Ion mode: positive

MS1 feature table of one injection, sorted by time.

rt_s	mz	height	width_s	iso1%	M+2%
1079	260.880	2.8e1	4	-	-
1079	467.812	8.1e0	6	-	-
1080	102.096	1.2e1	6	-	-
1080	334.780	1.0e1	5	-	-
1080	100.019	9.9e0	4	-	-
1080	513.818	9.1e0	4	-	-
1081	140.964	2.9e1	3	-	-
1081	273.899	1.3e1	11	-	-
1081	263.872	4.5e1	14	-	-
1081	318.805	3.8e1	8	-	-
1081	480.727	3.7e1	5	-	-
1081	115.969	3.7e1	6	-	-
1081	217.866	1.6e1	6	-	-
1081	131.982	1.5e1	5	-	-
1081	136.462	1.3e1	7	-	-
1082	111.525	1.5e1	5	-	-
1082	509.724	3.1e1	9	-	-
1082	420.772	1.8e1	6	-	-
1082	202.014	1.8e1	8	-	-
1082	153.953	1.3e1	4	-	-
1083	183.992	3.8e1	9	-	-
1083	144.989	2.4e1	7	-	-
1083	270.895	2.2e1	4	-	-
1083	131.940	1.4e1	8	-	-
1083	510.746	8.6e0	6	-	-
1084	115.972	4.6e1	14	-	-
1084	169.986	3.5e1	8	-	-
1084	244.875	3.2e1	2	-	-
1084	512.821	2.0e1	4	-	-
1084	109.020	1.1e1	7	-	-
1084	259.897	4.9e1	10	-	-
1084	481.734	2.1e1	5	-	-
1084	124.960	9.1e0	4	-	-
1085	288.896	2.5e1	6	-	-
1085	293.854	1.8e1	4	-	-
1085	131.974	1.7e1	7	-	-
1085	361.800	1.6e1	8	-	-
1085	264.885	1.2e1	5	-	-
1085	108.962	1.2e1	6	-	-
1085	338.859	1.9e1	6	-	-
1086	451.795	1.3e1	5	-	-
1086	101.511	9.8e0	3	-	-
1086	200.422	8.1e0	3	-	-
1086	165.451	2.0e1	3	-	-
1086	125.470	8.3e0	6	-	-
1087	180.995	1.3e1	6	-	-
1087	297.875	8.1e0	6	-	-
1087	241.895	3.3e1	3	-	-
1087	126.973	2.0e1	5	-	-
1087	301.912	1.2e1	4	-	-
1087	185.920	1.2e1	3	-	-
1088	453.793	3.1e1	8	-	-
1088	276.901	3.0e1	14	-	-
1088	244.877	2.7e1	4	-	-
1088	112.965	2.4e1	15	-	-
1088	148.470	8.2e0	5	-	-
1089	102.097	1.3e1	10	-	-
1089	110.527	1.2e1	4	-	-
1089	145.935	2.9e1	6	-	-
1090	285.895	2.3e1	7	-	-
1090	406.791	1.7e1	4	-	-
1091	277.930	1.0e1	3	-	-
1091	365.800	9.1e0	6	-	-
1091	412.767	1.1e1	6	-	-
1092	112.022	1.4e1	8	-	-
1093	143.965	5.4e1	14	-	-
1093	234.957	2.1e1	4	-	-
1093	260.886	1.7e1	2	-	-
1094	153.962	8.6e0	7	-	-
1094	305.905	1.9e1	4	-	-
1094	509.730	1.3e1	7	-	-
1095	406.816	1.1e1	4	-	-
1095	408.796	4.3e1	10	-	-
1095	259.895	3.6e1	4	-	-
1096	193.928	3.0e1	5	-	-
1096	100.930	1.3e1	3	-	-
1096	124.960	8.1e0	5	-	-
1096	108.962	1.0e1	2	-	-
1096	235.872	8.1e0	5	-	-
1097	287.900	4.7e1	6	-	-
1098	406.794	1.1e1	6	-	-
1099	111.024	2.9e1	7	-	-
1099	160.991	1.4e1	3	-	-
1099	256.891	1.4e1	3	-	-
1099	144.982	1.4e1	5	-	-
1100	201.009	2.7e1	4	-	-
1101	201.014	2.8e1	12	-	-
1102	241.895	2.5e1	7	-	-
1102	142.966	6.1e1	18	-	-
1102	138.975	1.0e1	5	-	-
1102	244.882	9.1e0	4	-	-
1103	100.509	1.2e1	4	-	-
1103	334.879	8.6e0	6	-	-
1104	184.989	1.4e1	5	-	-
1105	155.005	5.9e1	8	-	-
1105	117.941	2.5e1	7	-	-
1105	102.098	1.7e1	6	-	-
1105	291.873	9.1e0	4	-	-
1106	144.953	9.1e0	6	-	-
1106	149.955	8.1e0	5	-	-
